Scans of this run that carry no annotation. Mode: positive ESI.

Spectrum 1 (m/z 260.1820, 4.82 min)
Product m/z	RelativeIntensity
136.076	101
146.060	149
147.068	101
175.067	999
176.073	290
188.076	199
189.087	91
190.943	111
252.046	91
258.153	165

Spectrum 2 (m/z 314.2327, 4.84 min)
Product m/z	RelativeIntensity
146.059	223
158.062	210
159.070	999
160.076	237
162.056	182
172.079	482
175.066	449
184.078	223
188.073	359
198.094	186

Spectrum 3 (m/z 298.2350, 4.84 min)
Product m/z	RelativeIntensity
159.070	999
160.076	173
172.078	793
173.084	189
183.073	141
184.078	384
196.080	179
198.094	168
210.093	234
296.204	931

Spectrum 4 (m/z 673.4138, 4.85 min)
Product m/z	RelativeIntensity
211.133	421
295.176	245
315.110	982
333.123	224
357.196	153
381.263	999
382.266	231
503.241	506
527.321	449
529.320	170

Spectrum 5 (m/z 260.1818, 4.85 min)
Product m/z	RelativeIntensity
130.062	73
146.062	228
147.070	193
175.066	999
177.077	76
185.825	100
186.052	120
188.074	78
200.077	88
258.124	81

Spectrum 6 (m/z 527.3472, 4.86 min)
Product m/z	RelativeIntensity
157.099	133
169.049	160
211.135	999
260.166	344
287.182	137
288.209	225
312.236	160
357.191	853
381.260	692
382.261	284

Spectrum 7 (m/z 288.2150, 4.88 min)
Product m/z	RelativeIntensity
146.063	102
147.070	139
175.066	821
176.070	148
186.058	999
187.062	109
188.072	309
189.077	75
202.091	72
286.184	917

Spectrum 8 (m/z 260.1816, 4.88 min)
Product m/z	RelativeIntensity
83.970	164
128.052	99
146.061	170
147.067	189
159.070	161
175.066	999
186.059	303
188.066	170
189.089	108
258.159	108

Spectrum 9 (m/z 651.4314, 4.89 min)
Product m/z	RelativeIntensity
111.048	79
111.118	58
135.120	143
136.121	88
153.130	999
154.134	96
171.141	878
189.151	68
239.095	168
275.118	96

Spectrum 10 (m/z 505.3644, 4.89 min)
Product m/z	RelativeIntensity
83.085	64
93.064	63
97.065	190
109.103	80
135.119	218
153.129	999
154.133	64
171.138	615
209.084	59
419.172	55

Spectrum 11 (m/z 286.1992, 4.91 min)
Product m/z	RelativeIntensity
146.064	88
147.069	64
174.056	71
175.066	446
176.070	56
186.058	999
187.060	99
188.074	191
200.073	71
202.088	60

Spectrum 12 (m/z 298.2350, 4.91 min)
Product m/z	RelativeIntensity
159.070	719
168.085	168
172.077	865
183.072	175
184.078	999
185.084	666
186.092	262
198.093	172
210.095	112
296.202	363

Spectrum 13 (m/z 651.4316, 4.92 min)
Product m/z	RelativeIntensity
129.058	60
135.120	228
153.056	123
153.130	999
171.064	56
171.139	796
172.143	92
189.147	143
239.093	77
275.113	59

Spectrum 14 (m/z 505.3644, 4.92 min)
Product m/z	RelativeIntensity
93.070	126
107.089	61
135.119	318
143.109	50
153.129	999
154.125	51
171.140	481
211.144	60
234.171	50
287.182	51

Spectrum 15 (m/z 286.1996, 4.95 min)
Product m/z	RelativeIntensity
146.062	109
147.069	64
174.057	65
175.065	443
176.071	78
186.058	999
187.060	102
188.074	202
200.073	69
202.088	61

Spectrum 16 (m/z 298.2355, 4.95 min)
Product m/z	RelativeIntensity
159.071	999
160.079	83
172.079	476
173.086	102
184.079	825
185.085	395
186.091	213
198.093	113
210.094	89
296.201	203

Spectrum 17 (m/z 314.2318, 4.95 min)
Product m/z	RelativeIntensity
146.062	249
159.071	397
172.078	216
174.057	218
175.065	999
176.071	229
184.077	221
188.074	364
189.078	187
312.229	444

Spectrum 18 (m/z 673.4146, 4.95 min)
Product m/z	RelativeIntensity
211.137	199
315.107	669
316.108	125
333.114	126
381.262	999
382.267	357
503.254	392
504.252	131
527.317	275
528.319	69

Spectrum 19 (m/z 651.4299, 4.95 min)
Product m/z	RelativeIntensity
85.030	49
111.050	52
135.121	233
153.131	999
154.133	143
171.141	842
172.145	86
189.150	136
239.097	90
275.118	55

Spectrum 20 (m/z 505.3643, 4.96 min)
Product m/z	RelativeIntensity
97.068	42
109.103	37
111.112	37
135.118	185
153.131	999
154.132	40
171.141	460
304.235	31

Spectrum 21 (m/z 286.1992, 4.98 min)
Product m/z	RelativeIntensity
146.063	112
147.070	93
174.058	66
175.065	566
186.059	999
187.062	88
188.072	194
200.071	118
201.085	61
202.089	60

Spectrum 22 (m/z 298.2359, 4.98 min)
Product m/z	RelativeIntensity
159.071	999
160.078	114
168.082	94
172.079	627
173.086	101
184.079	814
185.086	560
186.094	210
198.097	144
296.205	67

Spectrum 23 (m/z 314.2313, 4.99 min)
Product m/z	RelativeIntensity
132.048	169
146.063	305
159.072	808
172.078	444
175.066	999
184.080	170
188.073	585
189.081	245
198.095	252
312.230	825

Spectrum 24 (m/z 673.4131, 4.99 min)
Product m/z	RelativeIntensity
187.062	103
211.132	223
315.109	745
333.123	111
357.185	150
381.262	999
382.265	199
503.244	464
527.321	267
528.327	227

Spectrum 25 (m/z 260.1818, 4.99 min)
Product m/z	RelativeIntensity
146.060	105
147.073	127
175.063	999
176.070	135
186.062	176
188.069	464
193.976	146
258.155	82

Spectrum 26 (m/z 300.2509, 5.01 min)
Product m/z	RelativeIntensity
159.070	657
160.074	67
168.084	47
172.078	349
173.081	67
184.078	386
185.085	168
186.091	83
198.093	42
298.220	999

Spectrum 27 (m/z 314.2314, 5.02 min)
Product m/z	RelativeIntensity
146.063	191
159.070	586
172.077	365
174.060	134
175.065	999
176.070	152
188.073	388
189.080	165
198.093	149
312.234	857

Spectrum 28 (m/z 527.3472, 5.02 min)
Product m/z	RelativeIntensity
187.063	117
211.131	656
212.137	110
314.213	81
357.193	797
358.184	121
381.266	999
382.263	250
397.358	81
475.939	87

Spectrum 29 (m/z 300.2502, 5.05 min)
Product m/z	RelativeIntensity
159.071	614
160.074	71
168.085	61
172.078	311
173.084	81
184.078	330
185.086	185
186.091	115
198.093	38
298.220	999

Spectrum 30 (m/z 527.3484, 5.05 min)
Product m/z	RelativeIntensity
169.044	47
179.034	52
187.056	67
211.131	375
212.142	76
246.943	45
357.191	613
381.265	999
382.266	120
428.279	48

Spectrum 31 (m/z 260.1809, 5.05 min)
Product m/z	RelativeIntensity
146.064	137
147.066	185
148.070	88
162.051	80
162.952	70
175.064	999
176.066	104
186.062	375
188.074	265
189.081	80

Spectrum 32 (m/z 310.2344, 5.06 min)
Product m/z	RelativeIntensity
159.070	999
160.075	107
172.077	484
175.064	170
184.078	244
185.088	114
186.091	168
188.072	137
197.085	114
245.103	108

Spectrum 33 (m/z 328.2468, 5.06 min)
Product m/z	RelativeIntensity
159.072	288
172.079	684
173.078	285
175.071	226
185.078	187
186.086	193
188.076	190
198.095	226
325.242	369
326.252	999

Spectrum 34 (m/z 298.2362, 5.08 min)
Product m/z	RelativeIntensity
158.062	46
159.071	789
160.075	85
168.083	151
172.079	590
173.086	84
184.079	999
185.086	771
186.093	270
198.095	98

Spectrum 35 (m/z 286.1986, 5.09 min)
Product m/z	RelativeIntensity
146.065	109
147.071	218
175.067	629
176.075	117
186.059	999
187.063	90
188.073	302
189.083	81
200.072	114
202.093	101

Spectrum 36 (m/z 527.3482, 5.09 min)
Product m/z	RelativeIntensity
169.050	102
187.061	88
211.134	991
212.133	110
281.123	80
314.188	104
357.191	845
358.199	244
381.261	999
382.267	152

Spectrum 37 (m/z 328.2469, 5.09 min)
Product m/z	RelativeIntensity
158.062	66
159.068	214
160.081	71
172.079	294
173.083	134
174.086	66
175.071	60
184.075	77
188.078	59
326.252	999

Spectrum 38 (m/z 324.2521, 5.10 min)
Product m/z	RelativeIntensity
159.070	798
160.077	492
168.081	351
172.078	999
178.037	291
184.075	869
185.085	763
198.094	933
199.100	421
200.107	437

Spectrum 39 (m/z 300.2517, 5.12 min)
Product m/z	RelativeIntensity
159.071	497
160.075	78
168.084	63
172.079	310
173.085	51
184.079	311
185.085	245
186.092	109
198.095	31
298.221	999

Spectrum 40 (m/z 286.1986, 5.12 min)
Product m/z	RelativeIntensity
146.063	107
147.072	64
174.059	81
175.065	569
176.073	62
186.057	999
188.073	203
189.077	65
200.072	57
202.088	61

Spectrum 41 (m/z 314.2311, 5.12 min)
Product m/z	RelativeIntensity
146.066	191
159.072	999
162.055	185
172.078	200
174.059	228
175.065	995
176.070	177
186.094	277
188.072	605
312.211	176

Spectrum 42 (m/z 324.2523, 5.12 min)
Product m/z	RelativeIntensity
159.072	373
160.079	96
172.077	999
173.085	112
184.079	273
185.085	156
186.095	217
198.094	375
199.103	190
225.112	111

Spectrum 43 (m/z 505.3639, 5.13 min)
Product m/z	RelativeIntensity
95.090	39
97.063	38
109.103	47
111.113	34
115.080	36
135.121	115
153.130	999
154.134	103
171.142	269
172.146	47

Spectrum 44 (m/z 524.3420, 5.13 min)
Product m/z	RelativeIntensity
135.108	166
153.126	237
169.042	212
171.146	262
185.010	225
211.132	982
300.235	283
305.125	162
357.193	999
381.264	928

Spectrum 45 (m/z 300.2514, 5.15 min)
Product m/z	RelativeIntensity
130.068	48
159.072	999
160.076	126
172.078	492
173.083	118
184.080	229
185.086	173
186.090	125
214.125	46
298.220	618

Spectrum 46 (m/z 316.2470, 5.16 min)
Product m/z	RelativeIntensity
146.065	188
158.062	218
159.072	637
162.056	180
172.079	213
175.064	676
186.094	282
188.072	285
298.218	132
314.216	999

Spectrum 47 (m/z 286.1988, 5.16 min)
Product m/z	RelativeIntensity
146.062	116
147.068	166
175.065	555
176.073	71
186.058	999
187.065	129
188.073	217
189.083	139
200.076	95
202.087	66

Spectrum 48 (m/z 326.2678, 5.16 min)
Product m/z	RelativeIntensity
159.070	405
160.077	186
172.077	788
173.086	81
184.079	233
185.087	124
186.092	136
198.094	500
199.098	206
324.235	999

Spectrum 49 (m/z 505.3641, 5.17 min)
Product m/z	RelativeIntensity
93.071	34
95.087	34
97.068	32
107.089	65
135.120	262
153.130	999
154.133	150
171.141	528

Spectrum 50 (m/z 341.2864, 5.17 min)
Product m/z	RelativeIntensity
145.052	226
159.070	999
172.086	382
173.080	258
183.068	281
186.094	216
196.071	226
210.090	267
296.300	382
324.235	203

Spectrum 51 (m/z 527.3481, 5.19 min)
Product m/z	RelativeIntensity
169.050	181
187.066	80
211.133	738
211.218	66
305.123	54
357.190	999
358.192	178
381.263	898
382.266	157
392.785	52

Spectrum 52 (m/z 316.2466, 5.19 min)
Product m/z	RelativeIntensity
146.061	217
159.070	999
160.071	211
162.056	297
172.076	332
175.065	591
186.093	317
188.074	233
298.217	127
314.214	881

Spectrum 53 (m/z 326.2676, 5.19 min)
Product m/z	RelativeIntensity
159.071	391
160.076	82
172.077	999
173.085	109
184.080	151
185.082	102
198.094	257
212.108	80
225.114	64
324.235	986

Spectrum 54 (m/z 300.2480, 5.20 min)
Product m/z	RelativeIntensity
129.068	109
159.071	337
160.074	148
172.077	517
174.054	112
175.067	138
184.080	292
185.083	398
186.088	116
298.221	999

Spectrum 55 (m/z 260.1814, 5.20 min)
Product m/z	RelativeIntensity
146.067	101
147.068	153
148.069	115
151.008	101
158.123	101
160.069	101
175.067	999
183.073	115
188.076	292
189.080	146

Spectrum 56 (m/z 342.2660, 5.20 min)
Product m/z	RelativeIntensity
158.062	213
159.071	849
160.073	253
162.050	268
172.075	722
188.075	237
198.089	276
199.103	265
296.299	316
340.229	999

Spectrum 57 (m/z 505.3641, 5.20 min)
Product m/z	RelativeIntensity
93.070	51
95.087	33
97.067	79
107.089	41
111.117	40
135.120	266
153.131	999
154.133	95
171.141	571
172.143	49

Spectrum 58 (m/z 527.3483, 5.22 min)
Product m/z	RelativeIntensity
169.048	67
177.884	60
187.061	101
211.133	999
300.080	51
339.174	54
357.188	492
358.191	157
381.261	986
382.266	147

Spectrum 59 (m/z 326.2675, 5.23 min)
Product m/z	RelativeIntensity
159.067	181
172.076	807
173.086	154
183.072	198
184.080	467
185.084	198
186.092	144
198.092	437
199.100	106
324.236	999

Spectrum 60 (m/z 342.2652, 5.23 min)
Product m/z	RelativeIntensity
146.059	282
159.068	898
162.058	457
172.078	999
175.063	420
184.078	382
198.096	335
214.088	303
297.301	425
340.232	616

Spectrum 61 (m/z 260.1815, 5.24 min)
Product m/z	RelativeIntensity
130.069	140
131.056	128
146.064	213
147.072	261
175.063	999
175.140	88
186.051	96
186.112	124
188.079	281
258.308	96

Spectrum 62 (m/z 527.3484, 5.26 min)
Product m/z	RelativeIntensity
85.031	44
187.057	60
188.074	50
211.133	999
212.139	58
314.108	49
357.192	697
358.194	50
381.263	668
382.269	172

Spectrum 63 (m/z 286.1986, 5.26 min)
Product m/z	RelativeIntensity
146.064	300
147.071	139
174.056	136
175.067	651
184.072	101
186.058	999
188.073	181
189.082	86
201.079	77
202.093	86

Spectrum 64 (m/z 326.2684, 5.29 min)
Product m/z	RelativeIntensity
159.071	610
160.078	100
172.079	823
173.085	222
184.079	385
185.087	187
198.093	376
200.105	114
212.106	97
324.236	999

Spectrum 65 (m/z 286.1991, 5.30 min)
Product m/z	RelativeIntensity
162.061	103
174.056	109
175.065	696
186.057	999
188.072	332
189.077	112
200.075	121
201.077	84
202.087	241
214.088	119

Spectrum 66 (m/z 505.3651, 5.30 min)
Product m/z	RelativeIntensity
97.065	35
107.088	37
135.119	218
153.131	999
154.134	68
171.141	492

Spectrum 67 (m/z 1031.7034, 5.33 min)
Product m/z	RelativeIntensity
211.134	40
357.188	101
381.262	42
527.321	999
528.325	315
529.327	51

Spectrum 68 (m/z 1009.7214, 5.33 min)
Product m/z	RelativeIntensity
135.122	55
153.130	610
171.141	999
172.143	143
189.151	402
239.091	77
275.120	62
293.126	79
341.273	151
359.278	145

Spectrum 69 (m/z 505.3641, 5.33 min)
Product m/z	RelativeIntensity
93.072	55
95.088	37
135.119	389
136.123	49
153.131	999
154.133	88
171.141	501

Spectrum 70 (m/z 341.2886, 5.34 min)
Product m/z	RelativeIntensity
158.059	199
159.072	999
161.986	210
172.079	392
174.062	188
200.108	247
202.102	193
230.122	199
244.140	317
324.234	295

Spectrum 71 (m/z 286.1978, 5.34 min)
Product m/z	RelativeIntensity
146.062	236
147.072	219
174.062	103
175.064	636
186.058	999
187.063	282
188.077	177
190.079	59
202.102	66
284.334	76

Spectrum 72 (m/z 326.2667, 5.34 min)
Product m/z	RelativeIntensity
146.029	483
159.066	627
160.077	294
172.078	999
184.081	340
184.153	229
187.096	300
198.093	274
234.181	274
324.234	908

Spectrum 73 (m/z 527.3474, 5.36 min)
Product m/z	RelativeIntensity
153.122	99
169.049	162
187.061	138
211.135	984
301.139	206
313.140	111
357.188	969
358.195	185
381.258	999
382.267	263

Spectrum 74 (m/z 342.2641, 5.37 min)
Product m/z	RelativeIntensity
159.071	999
172.078	747
175.070	303
183.067	237
186.096	237
188.065	373
202.093	252
244.137	388
324.235	308
340.262	272

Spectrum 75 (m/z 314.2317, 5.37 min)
Product m/z	RelativeIntensity
121.044	148
146.064	152
170.101	196
175.066	999
186.057	364
187.058	155
188.071	651
227.094	294
228.105	216
312.226	459

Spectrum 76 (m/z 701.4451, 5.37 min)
Product m/z	RelativeIntensity
83.050	109
187.061	159
212.192	118
315.107	887
316.110	112
409.294	999
410.292	222
503.247	301
531.287	120
555.341	304

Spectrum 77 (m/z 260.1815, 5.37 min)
Product m/z	RelativeIntensity
93.052	146
161.054	162
163.123	171
175.064	999
176.061	150
183.064	133
186.054	167
188.072	657
215.108	146
258.151	212

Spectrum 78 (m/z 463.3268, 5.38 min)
Product m/z	RelativeIntensity
105.041	608
155.116	564
164.984	521
215.089	999
315.182	434
331.304	543
377.183	326
419.185	543

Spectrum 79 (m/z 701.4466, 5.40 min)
Product m/z	RelativeIntensity
169.045	109
211.127	157
239.165	102
315.111	437
334.106	84
409.290	999
410.302	204
503.244	410
531.276	173
555.346	379

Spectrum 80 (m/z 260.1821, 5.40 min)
Product m/z	RelativeIntensity
133.057	259
146.058	385
147.069	686
159.070	193
175.067	999
176.059	223
186.066	373
188.073	373
190.089	187
258.154	241

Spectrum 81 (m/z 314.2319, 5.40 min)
Product m/z	RelativeIntensity
146.057	198
159.068	293
174.064	162
175.067	999
176.069	303
186.059	861
188.074	455
189.075	257
228.100	165
312.236	613

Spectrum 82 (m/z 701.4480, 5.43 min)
Product m/z	RelativeIntensity
129.056	120
169.047	114
211.133	95
315.109	599
333.124	102
409.293	999
410.294	313
503.244	293
531.270	106
555.358	208

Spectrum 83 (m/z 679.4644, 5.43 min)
Product m/z	RelativeIntensity
135.120	210
153.130	999
154.132	88
163.151	430
171.140	900
172.145	113
181.161	818
199.171	779
239.093	257
275.117	171

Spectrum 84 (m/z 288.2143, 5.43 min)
Product m/z	RelativeIntensity
147.065	91
175.066	776
176.070	184
186.058	706
187.060	160
188.075	151
200.070	209
201.081	135
202.091	144
286.184	999

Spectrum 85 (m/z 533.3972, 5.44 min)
Product m/z	RelativeIntensity
97.064	143
135.118	347
137.132	207
138.136	252
153.129	999
161.133	260
163.151	390
171.141	660
181.162	363
199.172	233

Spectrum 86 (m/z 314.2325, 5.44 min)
Product m/z	RelativeIntensity
146.060	298
174.054	142
175.065	999
186.062	116
188.074	498
189.081	107
200.077	139
216.094	119
312.197	350
312.337	110

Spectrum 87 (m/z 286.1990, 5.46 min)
Product m/z	RelativeIntensity
146.062	168
147.070	109
174.058	115
175.065	999
176.073	84
186.057	723
187.062	88
188.075	171
200.077	99
202.087	84

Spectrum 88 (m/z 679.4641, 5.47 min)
Product m/z	RelativeIntensity
111.120	92
135.120	318
153.131	999
154.133	111
163.151	375
171.141	618
181.162	829
182.165	97
199.170	644
239.098	123

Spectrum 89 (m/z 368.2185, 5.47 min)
Product m/z	RelativeIntensity
74.028	90
123.121	80
125.131	106
178.071	86
206.126	113
241.028	120
254.155	66
322.294	83
324.329	999
325.333	216

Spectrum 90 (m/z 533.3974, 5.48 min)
Product m/z	RelativeIntensity
119.088	304
135.118	457
136.121	158
137.135	403
153.131	999
161.136	232
162.131	169
171.138	487
179.148	408
199.170	264

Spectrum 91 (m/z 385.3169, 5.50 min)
Product m/z	RelativeIntensity
69.074	94
83.091	78
97.103	80
153.130	78
161.134	99
171.144	80
266.183	85
324.328	999
325.343	163
382.282	82

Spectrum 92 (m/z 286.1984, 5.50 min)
Product m/z	RelativeIntensity
146.060	77
147.069	151
174.064	94
175.063	999
176.072	75
186.056	956
187.066	161
188.074	306
189.079	179
202.087	166

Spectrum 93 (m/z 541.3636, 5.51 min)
Product m/z	RelativeIntensity
207.134	330
211.132	495
225.151	374
278.191	313
340.323	643
357.187	417
371.203	773
395.282	999
396.283	417
497.271	469

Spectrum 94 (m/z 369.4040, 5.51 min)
Product m/z	RelativeIntensity
132.039	39
142.165	49
144.102	40
151.023	61
204.082	39
253.161	61
283.269	47
324.326	999
325.327	137
352.276	44

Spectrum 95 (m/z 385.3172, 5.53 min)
Product m/z	RelativeIntensity
95.088	78
96.088	65
111.123	54
136.121	56
153.126	80
181.169	70
322.305	56
324.326	999
325.330	209
382.402	67

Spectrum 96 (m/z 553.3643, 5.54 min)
Product m/z	RelativeIntensity
169.052	318
187.061	178
211.131	601
253.114	110
357.190	999
358.192	110
385.218	223
407.274	702
408.272	220
409.293	187

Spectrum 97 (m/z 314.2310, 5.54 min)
Product m/z	RelativeIntensity
93.039	313
170.099	321
174.056	730
175.068	868
186.059	999
187.070	295
188.075	495
199.095	313
270.181	530
312.123	373

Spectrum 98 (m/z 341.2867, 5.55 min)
Product m/z	RelativeIntensity
146.073	223
158.067	230
162.054	230
174.052	323
175.061	999
185.079	288
186.062	481
188.079	374
213.084	251
321.208	244

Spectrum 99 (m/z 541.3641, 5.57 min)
Product m/z	RelativeIntensity
211.134	541
225.141	515
283.260	294
340.320	999
341.324	326
357.192	662
358.189	463
371.203	415
395.279	910
396.287	305

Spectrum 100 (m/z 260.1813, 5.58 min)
Product m/z	RelativeIntensity
146.064	111
147.070	330
167.078	111
175.066	999
176.068	425
186.064	198
187.113	144
188.067	165
189.071	140
258.144	194

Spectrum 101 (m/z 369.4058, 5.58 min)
Product m/z	RelativeIntensity
142.158	70
153.130	53
158.059	60
220.867	77
254.166	44
324.329	999
325.331	316
326.323	72
359.817	46
366.317	60

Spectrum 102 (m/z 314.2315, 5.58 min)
Product m/z	RelativeIntensity
146.064	239
147.070	410
174.062	239
175.067	486
186.059	999
188.072	547
188.144	205
245.113	219
270.254	212
295.209	205

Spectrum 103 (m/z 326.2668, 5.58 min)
Product m/z	RelativeIntensity
97.015	188
120.043	200
158.966	177
159.070	702
172.078	999
177.175	205
180.050	200
184.080	765
185.083	405
221.113	348

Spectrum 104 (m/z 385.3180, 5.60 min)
Product m/z	RelativeIntensity
91.046	65
95.087	166
96.088	61
107.093	84
135.122	135
137.134	119
153.128	238
171.136	125
324.326	999
325.328	222

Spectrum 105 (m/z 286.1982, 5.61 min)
Product m/z	RelativeIntensity
146.060	309
147.068	118
158.059	123
162.058	114
175.066	999
186.059	933
187.063	166
188.068	382
200.074	116
202.083	180

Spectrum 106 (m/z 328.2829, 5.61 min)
Product m/z	RelativeIntensity
159.069	398
172.078	357
184.083	292
185.082	320
202.038	126
214.127	136
221.034	122
245.102	272
326.248	999
326.377	136

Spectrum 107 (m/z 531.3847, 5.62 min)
Product m/z	RelativeIntensity
95.089	98
133.103	72
135.118	259
137.134	198
153.129	999
161.135	325
163.151	60
171.140	328
179.146	298
181.161	62

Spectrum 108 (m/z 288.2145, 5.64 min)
Product m/z	RelativeIntensity
146.062	142
147.067	218
174.062	101
175.066	615
176.072	163
186.058	765
187.054	126
188.070	275
201.079	172
286.182	999

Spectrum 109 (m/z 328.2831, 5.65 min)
Product m/z	RelativeIntensity
159.070	168
172.079	155
173.079	136
184.076	382
185.090	350
188.073	89
199.059	79
214.127	81
273.143	96
326.251	999

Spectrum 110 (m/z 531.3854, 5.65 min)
Product m/z	RelativeIntensity
137.134	256
153.129	999
155.143	186
161.137	331
163.149	523
171.141	773
179.147	206
181.161	392
199.170	592
531.388	460

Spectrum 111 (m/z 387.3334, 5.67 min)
Product m/z	RelativeIntensity
85.066	63
107.089	107
123.086	70
135.118	80
137.132	88
153.131	207
163.151	110
181.155	102
324.331	999
325.330	309

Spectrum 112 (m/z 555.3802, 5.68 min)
Product m/z	RelativeIntensity
169.048	243
187.056	193
211.133	825
237.147	190
239.166	216
357.187	548
358.195	156
383.209	226
385.216	186
409.291	999

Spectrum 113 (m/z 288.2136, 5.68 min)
Product m/z	RelativeIntensity
146.058	138
175.064	999
176.068	258
186.057	971
187.062	170
188.073	411
189.080	127
198.090	164
201.079	153
286.183	678

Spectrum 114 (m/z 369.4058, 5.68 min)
Product m/z	RelativeIntensity
81.070	58
128.107	38
142.161	116
171.073	60
201.097	36
287.171	71
324.328	999
325.337	226
329.219	49
366.315	73

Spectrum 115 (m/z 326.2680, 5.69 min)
Product m/z	RelativeIntensity
159.072	999
168.085	367
172.075	372
173.085	193
184.079	874
185.084	545
186.090	164
213.857	179
219.090	159
324.231	261

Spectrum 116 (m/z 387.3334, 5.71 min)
Product m/z	RelativeIntensity
83.085	120
85.066	44
95.089	66
111.083	52
135.117	87
163.148	85
199.168	70
324.329	999
325.333	223
326.347	56

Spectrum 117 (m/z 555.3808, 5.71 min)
Product m/z	RelativeIntensity
187.056	207
211.133	753
212.137	192
239.162	169
240.169	135
357.190	999
358.196	203
385.221	419
409.292	772
410.304	237

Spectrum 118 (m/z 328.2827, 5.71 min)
Product m/z	RelativeIntensity
159.071	374
160.078	84
172.081	278
173.085	109
184.081	174
185.084	135
186.093	145
217.066	169
326.249	999
326.379	217

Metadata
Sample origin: Pseudomonas aeruginosa
Instrument: microTOF LC
Run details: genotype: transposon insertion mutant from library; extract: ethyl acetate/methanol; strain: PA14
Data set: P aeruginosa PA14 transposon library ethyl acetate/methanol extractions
